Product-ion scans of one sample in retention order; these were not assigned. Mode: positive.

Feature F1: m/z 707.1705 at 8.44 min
+++ (above 50% of base peak) at m/z 707.1683.
+ (below 15%) at m/z 89.0577, 165.0899, 184.8961, 189.1246, 203.0519, 226.0466, 284.8170, 331.2142, 339.3230, 359.0305, 446.1201, 447.1376, 481.2914, 536.8625, 538.9761, 594.8256, 705.4541.

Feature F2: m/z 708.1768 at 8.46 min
+++ (above 50% of base peak) at m/z 708.1665.
++ (15-50%) at m/z 245.1144, 261.0332, 275.0938, 300.0628, 491.1359, 504.1419, 569.2878, 706.4672.
+ (below 15%) at m/z 187.9956, 207.0298, 240.8701, 285.8097, 287.0049, 306.0887, 359.9648, 374.1002, 407.8432.

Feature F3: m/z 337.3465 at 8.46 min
+++ (above 50% of base peak) at m/z 337.3506.
++ (15-50%) at m/z 85.1035, 88.0746, 93.0699, 116.9695, 125.1318, 149.0996, 151.1499, 184.8846, 215.1242, 226.2139, 252.1276, 282.2788, 321.3153.

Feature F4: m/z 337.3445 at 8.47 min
+++ (above 50% of base peak) at m/z 97.1011, 111.1111.
++ (15-50%) at m/z 125.0935, 137.1341, 179.0677, 259.1128, 276.1793, 290.1465, 309.2018, 321.3178, 335.8192.

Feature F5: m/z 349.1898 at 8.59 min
+++ (above 50% of base peak) at m/z 196.8947, 219.8540, 347.1659, 347.2069.
++ (15-50%) at m/z 151.1203, 227.8636, 282.8949.

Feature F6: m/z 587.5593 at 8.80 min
+++ (above 50% of base peak) at m/z 80.9467, 586.0452.
++ (15-50%) at m/z 90.9733, 123.1173, 149.0611, 174.0818, 204.9745, 246.9311, 265.1017, 284.8151, 317.2234, 334.9244, 341.7829, 397.3354, 417.1437, 449.2585, 558.0137, 585.1643.

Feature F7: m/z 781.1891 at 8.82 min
+++ (above 50% of base peak) at m/z 781.1910.
+ (below 15%) at m/z 80.9468, 113.1379, 187.1077, 204.1541, 233.1768, 237.1071, 284.8149, 284.8466, 296.1165, 356.0586, 359.0583, 364.7793, 367.9468, 372.1072, 495.1482, 534.6818, 777.9767.

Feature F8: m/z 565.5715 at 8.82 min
+++ (above 50% of base peak) at m/z 282.2787, 310.3145, 565.5667.
++ (15-50%) at m/z 281.2926, 283.2787, 311.3196.
+ (below 15%) at m/z 124.0426, 299.3215, 300.3064, 309.3260, 327.3373, 328.3385, 350.8081, 363.1791, 402.0801, 460.7321, 547.5611, 564.0363.

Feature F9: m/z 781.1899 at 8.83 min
+++ (above 50% of base peak) at m/z 781.1877.
++ (15-50%) at m/z 356.0971, 371.1098.
+ (below 15%) at m/z 162.9171, 178.0654, 191.9721, 209.1116, 225.0395, 268.0011, 279.1167, 307.0938, 349.2410, 373.0944, 390.2714, 431.0045, 445.1027, 647.5789, 714.5181.

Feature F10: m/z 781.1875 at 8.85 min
+++ (above 50% of base peak) at m/z 781.1890.
+ (below 15%) at m/z 132.9909, 190.8982, 201.0096, 223.0621, 267.0002, 300.0597, 300.0961, 303.3587, 320.1834, 345.0599, 359.0244, 371.0961, 372.1029, 374.1340, 504.0933, 517.1246, 680.4055.

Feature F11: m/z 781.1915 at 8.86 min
+++ (above 50% of base peak) at m/z 781.1936.
+ (below 15%) at m/z 124.0816, 199.0383, 239.1093, 261.1346, 275.8924, 283.1459, 285.9987, 299.0653, 315.9919, 372.1207, 374.0936, 445.1232, 445.6862, 447.1510, 503.1046, 639.5076, 683.1466.

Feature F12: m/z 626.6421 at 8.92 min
+++ (above 50% of base peak) at m/z 623.0323.
++ (15-50%) at m/z 624.0340.
+ (below 15%) at m/z 190.9035, 229.9192, 245.9401, 246.9200, 247.9257, 267.9439, 287.9450, 290.9349, 291.9382, 333.9480, 475.9936, 478.9915, 541.0034, 622.0292, 624.4335, 625.0401.

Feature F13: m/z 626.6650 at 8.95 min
+++ (above 50% of base peak) at m/z 623.0322.
++ (15-50%) at m/z 624.0341.
+ (below 15%) at m/z 190.9019, 210.9178, 245.9393, 246.9235, 247.9327, 267.9436, 268.9400, 351.9648, 455.9875, 457.9878, 478.9948, 540.0051, 541.0035, 542.0166, 622.0264, 625.0372.

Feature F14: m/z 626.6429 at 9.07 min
+++ (above 50% of base peak) at m/z 623.0320.
++ (15-50%) at m/z 624.0366.
+ (below 15%) at m/z 190.9029, 208.9124, 244.9283, 245.9401, 246.9259, 247.9309, 267.9411, 285.9516, 351.9522, 413.9776, 456.9928, 478.9916, 540.0013, 541.0089, 559.0187, 625.0338.

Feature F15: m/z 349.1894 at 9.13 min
+++ (above 50% of base peak) at m/z 181.9508, 182.9921, 223.0921, 239.1054, 271.0045, 279.0040, 293.1671, 328.9779.
++ (15-50%) at m/z 339.8120.

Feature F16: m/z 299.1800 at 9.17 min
+++ (above 50% of base peak) at m/z 129.9850, 132.9868, 189.1361, 254.2071, 261.1504, 280.2111, 283.0853.

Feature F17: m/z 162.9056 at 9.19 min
+++ (above 50% of base peak) at m/z 122.0717, 123.0655, 162.9092.
++ (15-50%) at m/z 82.0638, 89.0644, 94.9380, 95.0586, 101.0976, 114.9555, 117.9755, 120.9408, 121.9573, 121.9737, 123.0914, 138.1034, 147.0958, 148.0872, 148.9629.

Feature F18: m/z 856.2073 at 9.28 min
+++ (above 50% of base peak) at m/z 856.2098.
++ (15-50%) at m/z 372.0998.
+ (below 15%) at m/z 165.1164, 190.8971, 214.9957, 232.1419, 299.0642, 352.8937, 356.0733, 358.0687, 358.7840, 360.0489, 361.0254, 364.9988, 370.8862, 373.0997, 517.3526, 591.0913.

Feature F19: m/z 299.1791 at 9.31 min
+++ (above 50% of base peak) at m/z 299.1835.
+ (below 15%) at m/z 89.0595, 159.1191, 177.1103, 235.9026, 252.8817, 278.8288.

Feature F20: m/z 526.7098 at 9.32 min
+++ (above 50% of base peak) at m/z 190.9022.
++ (15-50%) at m/z 188.9136, 191.9057, 208.9125.
+ (below 15%) at m/z 132.9904, 190.8721, 192.9063, 194.0846, 209.8933, 213.0958, 291.1121, 295.0600, 295.1234, 358.8200, 360.1726, 407.1898, 484.9290, 508.8022.

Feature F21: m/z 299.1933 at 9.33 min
+++ (above 50% of base peak) at m/z 184.8903, 189.1336, 195.1367, 253.0406, 253.1838, 257.2682, 280.8815, 282.1024.

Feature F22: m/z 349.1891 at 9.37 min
+++ (above 50% of base peak) at m/z 349.1852.
+ (below 15%) at m/z 193.0793, 315.2920, 347.1284, 347.1685.

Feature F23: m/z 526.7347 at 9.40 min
+++ (above 50% of base peak) at m/z 190.9030.
+ (below 15%) at m/z 109.0635, 179.0882, 181.0362, 184.8945, 191.8989, 191.9110, 208.9147, 217.1141, 232.9652, 240.0978, 297.1302, 299.1139, 356.9647, 358.9735, 386.0984, 523.3887, 525.1042.

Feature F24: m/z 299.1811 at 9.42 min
+++ (above 50% of base peak) at m/z 299.1819.
+ (below 15%) at m/z 89.0569, 129.9890, 169.0703, 184.8903, 211.1195, 252.8606, 253.1713, 256.8991, 283.1751, 297.2118.

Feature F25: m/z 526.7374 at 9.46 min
+++ (above 50% of base peak) at m/z 190.9015.
++ (15-50%) at m/z 191.9021, 208.9132.
+ (below 15%) at m/z 81.0682, 131.0804, 173.0385, 174.0859, 188.9077, 192.8968, 193.8991, 201.0094, 209.9129, 223.0940, 265.1462, 303.1329, 445.7886, 494.1915, 524.4225.

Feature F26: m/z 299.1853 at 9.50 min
+++ (above 50% of base peak) at m/z 299.1815.
+ (below 15%) at m/z 129.9884, 132.9917, 184.8899, 202.9016, 232.9827, 253.1763, 257.0897, 278.0382, 285.1822, 297.2375.

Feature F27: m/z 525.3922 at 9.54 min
+++ (above 50% of base peak) at m/z 190.9025.
++ (15-50%) at m/z 191.9013, 522.5947, 525.3843.
+ (below 15%) at m/z 145.0115, 192.9112, 199.0936, 213.1545, 217.1147, 242.2894, 257.1349, 357.9536, 358.7881, 358.8215, 360.8106, 476.8027, 493.0222, 523.2861.

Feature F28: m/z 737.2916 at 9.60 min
+++ (above 50% of base peak) at m/z 569.3788.
++ (15-50%) at m/z 457.2601, 570.3856.
+ (below 15%) at m/z 123.0556, 155.0618, 174.9788, 183.1234, 230.9672, 234.0312, 234.8972, 246.8921, 289.1073, 337.1058, 388.8376, 399.1083, 458.2582, 571.3808, 733.5532.

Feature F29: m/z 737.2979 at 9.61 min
+++ (above 50% of base peak) at m/z 569.3811.
++ (15-50%) at m/z 570.3828, 571.3857.
+ (below 15%) at m/z 107.9672, 165.1409, 226.9559, 284.8126, 324.9848, 331.1938, 398.9803, 423.8824, 457.2536, 504.1268, 522.8397, 569.3154, 583.8903, 613.9849, 687.9601.

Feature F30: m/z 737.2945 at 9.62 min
+++ (above 50% of base peak) at m/z 569.3793, 570.3812.
++ (15-50%) at m/z 571.3881.
+ (below 15%) at m/z 106.9657, 157.1203, 190.9001, 190.9929, 205.0404, 211.0951, 342.7693, 354.9518, 457.2523, 566.9426, 569.4515, 570.4492, 587.3882, 598.2053, 735.5184.

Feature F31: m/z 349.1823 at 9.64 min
+++ (above 50% of base peak) at m/z 349.1825.
+ (below 15%) at m/z 80.9457, 225.1147, 320.1815, 347.1744.

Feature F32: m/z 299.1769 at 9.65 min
+++ (above 50% of base peak) at m/z 129.9913, 137.1023, 193.0859, 252.8788, 253.1729, 254.1796, 279.0569, 297.1593, 297.2419.

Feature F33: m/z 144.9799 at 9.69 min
+++ (above 50% of base peak) at m/z 121.9659.
++ (15-50%) at m/z 131.9624.
+ (below 15%) at m/z 121.9342, 144.9819.

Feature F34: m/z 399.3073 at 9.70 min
+++ (above 50% of base peak) at m/z 399.3070.
++ (15-50%) at m/z 117.9562, 378.0039, 397.2906.
+ (below 15%) at m/z 98.9825, 115.9622, 125.0223, 170.9666, 228.9031, 229.0687, 243.9363, 253.1380, 297.1371, 298.0790, 337.0880, 369.0066, 387.0093, 397.3351.

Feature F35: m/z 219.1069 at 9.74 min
+++ (above 50% of base peak) at m/z 217.1055.
++ (15-50%) at m/z 80.9503, 135.9292, 175.0807, 179.0808.
+ (below 15%) at m/z 108.0781, 144.0794, 153.9092.

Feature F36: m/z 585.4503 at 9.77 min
+++ (above 50% of base peak) at m/z 585.4514.
+ (below 15%) at m/z 80.9480, 82.9413, 90.9789, 128.9544, 190.8954, 226.9510, 248.8401, 284.8018, 334.3047, 347.2689, 350.8739, 367.0203, 369.7927, 412.9808, 415.0340, 554.9816, 583.3049.

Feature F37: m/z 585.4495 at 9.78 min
+++ (above 50% of base peak) at m/z 585.4506.
+ (below 15%) at m/z 80.9477, 82.9446, 121.0233, 173.0761, 184.8887, 190.9013, 200.9797, 248.8547, 249.1093, 281.2934, 285.8157, 355.8594, 529.3813, 558.0269, 563.5301, 565.4722, 583.3419.

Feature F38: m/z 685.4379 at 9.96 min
+++ (above 50% of base peak) at m/z 685.4409.
+ (below 15%) at m/z 117.9603, 129.9882, 150.9445, 184.8837, 190.8988, 201.0298, 236.9342, 250.9183, 352.8456, 357.0500, 381.0902, 441.0567, 457.2057, 474.2083, 526.9554, 603.0009, 683.4630.

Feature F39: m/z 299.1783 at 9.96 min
+++ (above 50% of base peak) at m/z 90.9749, 131.0843, 149.0178, 233.0941, 283.1774.
++ (15-50%) at m/z 233.0125, 255.1652, 297.2397.

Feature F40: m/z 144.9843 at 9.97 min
+++ (above 50% of base peak) at m/z 121.9655.
++ (15-50%) at m/z 131.9585, 144.9804.
+ (below 15%) at m/z 113.0727, 122.9667, 123.9615.

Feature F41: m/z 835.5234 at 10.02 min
+++ (above 50% of base peak) at m/z 173.0772.
++ (15-50%) at m/z 174.0891.
+ (below 15%) at m/z 150.0945, 175.0879, 189.0084, 190.0469, 217.1065, 237.1262, 262.8566, 453.2159, 543.2620, 552.0475, 658.9908, 669.3457, 672.5799, 685.4224, 686.4461, 796.9139.

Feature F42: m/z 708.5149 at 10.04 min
+++ (above 50% of base peak) at m/z 495.2661, 607.3896, 663.4534, 708.5118.
++ (15-50%) at m/z 327.0779, 383.1375, 439.2036, 440.2067, 551.3324, 552.3212, 664.4574.
+ (below 15%) at m/z 80.9465, 274.0364, 327.0982, 496.2672, 572.4220, 608.3865, 691.4107.

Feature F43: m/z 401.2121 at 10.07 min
+++ (above 50% of base peak) at m/z 352.6798, 378.0020, 399.3101.
++ (15-50%) at m/z 115.9637, 247.9361, 264.0325, 353.6779, 357.9890, 367.9984, 377.0077, 379.0012, 387.0095, 388.0034, 390.2181.
+ (below 15%) at m/z 185.9511, 262.0544, 366.9982, 369.0226.

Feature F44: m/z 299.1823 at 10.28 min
+++ (above 50% of base peak) at m/z 299.1834.
++ (15-50%) at m/z 253.1784.
+ (below 15%) at m/z 184.8881, 241.1478, 297.0681, 297.1941, 297.2466.

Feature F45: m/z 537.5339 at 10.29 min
+++ (above 50% of base peak) at m/z 282.2802, 537.5402.
++ (15-50%) at m/z 281.2942, 283.2730.
+ (below 15%) at m/z 204.9893, 219.0655, 285.2636, 289.1086, 289.8083, 299.3075, 300.3141, 301.0070, 324.9773, 368.9943, 377.0644, 475.2375, 489.7823, 495.2430.

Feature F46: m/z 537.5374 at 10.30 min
+++ (above 50% of base peak) at m/z 282.2810, 537.5384.
++ (15-50%) at m/z 281.2934, 299.3117.
+ (below 15%) at m/z 115.9634, 135.0065, 158.9832, 161.9899, 219.8774, 220.0236, 283.2820, 300.2993, 300.3213, 381.7995, 489.7985, 499.0061, 499.1044, 515.0098.

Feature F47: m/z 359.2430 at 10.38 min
+++ (above 50% of base peak) at m/z 359.2442.
+ (below 15%) at m/z 147.9067, 191.9258, 192.9401, 243.0463, 269.0186, 291.1219, 291.9081, 294.9595, 305.1317, 312.9476, 336.0349, 357.1942.

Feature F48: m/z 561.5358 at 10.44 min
+++ (above 50% of base peak) at m/z 559.5164.
+ (below 15%) at m/z 226.9525.

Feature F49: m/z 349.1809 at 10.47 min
+++ (above 50% of base peak) at m/z 349.1850.
+ (below 15%) at m/z 90.9749, 91.0560, 137.0960, 249.1447, 265.1340, 278.9652, 304.9728, 347.0703, 347.1889.
